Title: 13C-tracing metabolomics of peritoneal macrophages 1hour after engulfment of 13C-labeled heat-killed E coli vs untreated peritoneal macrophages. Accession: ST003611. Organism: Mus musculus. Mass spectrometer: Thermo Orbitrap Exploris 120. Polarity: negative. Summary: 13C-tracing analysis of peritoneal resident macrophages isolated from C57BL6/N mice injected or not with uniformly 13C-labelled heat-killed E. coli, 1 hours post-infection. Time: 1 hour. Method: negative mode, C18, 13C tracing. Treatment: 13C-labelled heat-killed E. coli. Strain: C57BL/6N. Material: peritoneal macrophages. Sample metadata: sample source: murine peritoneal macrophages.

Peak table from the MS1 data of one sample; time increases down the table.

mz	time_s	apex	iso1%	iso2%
346.993	222	1.4e5	-	-
759.518	222	1.4e5	-	-
313.129	222	1.3e5	-	-
765.508	222	1.2e5	-	-
259.119	222	6.4e5	-	-
117.056	222	6.2e5	-	-
673.482	222	6.1e5	51	-
194.049	222	3.8e5	-	-
161.100	222	3.7e5	-	-
203.056	222	3.4e5	-	-
245.067	222	3.0e5	-	-
215.056	222	2.8e5	-	-
200.986	222	2.8e5	-	-
819.496	222	2.7e5	-	-
271.119	222	2.5e5	-	-
259.082	222	2.5e5	-	-
317.088	222	2.4e5	-	-
361.278	222	2.4e5	-	-
723.497	222	2.2e5	-	-
275.114	222	2.2e5	-	-
152.986	222	2.1e5	-	-
131.071	222	1.9e5	-	-
577.433	222	1.9e5	-	-
113.024	222	1.7e5	-	-
303.145	222	1.7e5	-	-
820.563	222	1.7e5	-	-
285.098	222	1.7e5	-	-
215.129	222	1.6e5	-	-
315.109	222	1.5e5	-	-
241.145	222	1.4e5	-	-
699.516	222	1.4e5	-	-
273.171	222	1.4e5	-	-
299.114	222	1.4e5	-	-
729.564	222	1.3e5	-	-
271.082	222	1.3e5	-	-
721.502	222	1.3e5	-	-
766.515	222	1.2e5	-	-
343.140	222	1.2e5	-	-
257.067	222	1.1e5	-	-
877.510	222	1.1e5	-	-
